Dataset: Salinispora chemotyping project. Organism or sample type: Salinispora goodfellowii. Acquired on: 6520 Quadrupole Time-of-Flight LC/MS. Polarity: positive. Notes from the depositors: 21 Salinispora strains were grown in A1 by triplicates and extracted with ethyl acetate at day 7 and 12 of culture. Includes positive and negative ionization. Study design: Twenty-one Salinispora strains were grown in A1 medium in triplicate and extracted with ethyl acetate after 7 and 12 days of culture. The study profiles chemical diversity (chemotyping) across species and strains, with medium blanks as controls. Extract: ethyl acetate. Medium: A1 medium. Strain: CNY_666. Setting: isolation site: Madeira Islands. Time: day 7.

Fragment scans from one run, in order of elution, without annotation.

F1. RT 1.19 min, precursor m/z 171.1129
main peaks: 114.0890 126.0904 171.1155
other peaks: 114.1131 126.1692 127.0362 127.0654 143.1197 160.8780

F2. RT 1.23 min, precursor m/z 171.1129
main peaks: 126.0923 171.1150
other peaks: 126.1374 154.0348

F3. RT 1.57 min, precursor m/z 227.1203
main peaks: 109.0650 114.0468 114.0819 115.0812 120.0681 129.0539 151.0618 153.1250 199.1264 227.1173

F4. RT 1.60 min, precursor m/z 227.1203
main peaks: 227.1184
other peaks: 102.0031 114.0428 136.1017 153.1245 182.1167 186.1120 199.1305 200.1302

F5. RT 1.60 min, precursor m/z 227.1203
main peaks: 108.0715 109.0329 114.0471 114.0801 128.0421 199.1252 227.1196
other peaks: 119.0733 124.0880 126.0816

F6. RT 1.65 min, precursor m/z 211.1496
main peaks: 211.1475
other peaks: 155.1533 183.1533 194.1192

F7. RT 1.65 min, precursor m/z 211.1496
main peaks: 114.0915 138.1250 154.0756 167.1631 183.1575 194.1145 211.1463
other peaks: 114.1116

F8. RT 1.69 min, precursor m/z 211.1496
main peaks: 114.0926 151.0799 154.0781 183.1554 194.1174 211.1492
other peaks: 119.0492 138.1286 154.1082 183.1963

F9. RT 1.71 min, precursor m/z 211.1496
main peaks: 114.0943 127.0896 138.1305 155.0816 211.1511
other peaks: 138.1750 154.0768 155.1557 183.1523

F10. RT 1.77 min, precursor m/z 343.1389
main peaks: 213.0699 269.0661 343.1405
other peaks: 237.1051 255.8201 270.0645 288.8320 293.0834 325.1222 341.0486

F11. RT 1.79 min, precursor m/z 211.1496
main peaks: 114.0945 138.1305 154.0784 183.1532 211.1524
other peaks: 137.0740 154.1684 155.1586 167.1337 184.1562

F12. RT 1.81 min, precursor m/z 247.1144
main peaks: 143.0742 187.0659 202.0902 215.0884
other peaks: 142.0640 158.0993 159.0918 190.0807 216.0807 230.1122

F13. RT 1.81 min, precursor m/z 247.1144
main peaks: 116.0664 121.0301 135.0479 143.0754 144.0840 148.0434 155.0631 171.0954
other peaks: 115.0562 213.0528

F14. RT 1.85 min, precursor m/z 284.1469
main peaks: 116.0717 130.0706 223.1257 236.0925 237.1101 249.1092
other peaks: 182.0825 223.0926 238.1187 268.1163

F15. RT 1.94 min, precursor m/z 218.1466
main peaks: 150.0816 162.0816 218.1467
other peaks: 108.0564 119.0878 133.0509 150.0403 151.0850 163.0834 200.0770

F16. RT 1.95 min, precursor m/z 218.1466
main peaks: 106.0425 108.0580 123.0697 133.0550 150.0813
other peaks: 109.0515 123.0573 130.0675 135.0684 151.0770

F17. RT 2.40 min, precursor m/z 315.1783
main peaks: 163.0729 207.0935 239.0429 239.1244 269.1663
other peaks: 161.0304 163.1054 177.0889 285.1643 287.1388

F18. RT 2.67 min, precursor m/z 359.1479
main peaks: 127.8555 177.0860 191.0675 191.2415 210.1889 257.9400 265.2309 310.1907
other peaks: 167.0843 298.1781

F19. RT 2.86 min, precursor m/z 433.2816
main peaks: 156.1120 433.2819
other peaks: 264.1841 264.2193 278.1739 315.1440 381.2165 398.2371 416.2601 430.9789

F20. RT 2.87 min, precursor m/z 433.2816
main peaks: 156.1129 433.2843
other peaks: 128.1154 157.1049 260.1677 260.1924 278.1776 342.2180 370.2427 398.2385

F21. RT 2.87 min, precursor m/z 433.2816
main peaks: 128.1185 145.0623 156.1126 186.0900 242.1571
other peaks: 112.0396 138.0860 159.0802 231.2739 342.2448

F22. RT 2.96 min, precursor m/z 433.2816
main peaks: 156.1141 433.2804
other peaks: 156.1627 165.0888 165.1143 260.1633 260.1876 356.2167 356.2338 430.5168

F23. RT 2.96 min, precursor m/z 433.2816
main peaks: 156.1140 164.1162 214.1516
other peaks: 115.0619 122.1179 149.0298 216.1467 320.6811 372.0858

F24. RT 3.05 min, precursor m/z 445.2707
main peaks: 203.0887 445.2693
other peaks: 128.0277 134.0621 208.1734 244.1210 383.2586 383.2933 427.2546 427.2795

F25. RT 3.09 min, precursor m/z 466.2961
main peaks: 164.1015 165.0867 185.1249 209.1350 229.1610 247.1502 251.1749 374.2428 448.2767 466.2996

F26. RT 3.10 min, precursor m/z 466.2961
main peaks: 115.0533 131.0865 135.0806 160.1182 165.0715 171.1152 179.0822 185.0900 193.0997 222.1374

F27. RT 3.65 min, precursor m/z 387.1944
main peaks: 175.0157 231.0747 275.0709 331.1345 332.1372
other peaks: 101.0580 175.0562 227.1138 331.2477 387.1982

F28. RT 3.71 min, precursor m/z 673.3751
main peaks: 283.1508 359.2025 673.3746
other peaks: 119.1104 190.1587 207.1190 283.1934 284.2425 359.2441 360.1349

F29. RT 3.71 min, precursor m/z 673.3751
main peaks: 283.1511 359.2067
other peaks: 207.1969 208.0989 224.0660 359.2921 375.4089 673.3734

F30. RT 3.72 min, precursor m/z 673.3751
main peaks: 177.0891 207.0969
other peaks: 135.0647 176.0661 205.9253 283.1467 284.1554

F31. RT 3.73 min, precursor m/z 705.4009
main peaks: 207.0971 283.1500 285.1593 359.1891 360.2072
other peaks: 285.1917 518.2778 633.1343 673.3821 674.0343

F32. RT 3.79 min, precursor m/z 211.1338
main peaks: 113.0603 119.0498 140.0448 211.1349
other peaks: 114.0916 141.0494 182.9092 183.1363 194.8005

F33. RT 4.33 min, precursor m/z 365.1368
main peaks: 243.0987 270.1989 365.1367
other peaks: 200.8002 270.2685 315.7773

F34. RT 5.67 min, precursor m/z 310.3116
main peaks: 100.0693 111.0780 121.1036 128.1076 195.1756 226.2508 275.2684
other peaks: 125.0889 149.1293 280.0343
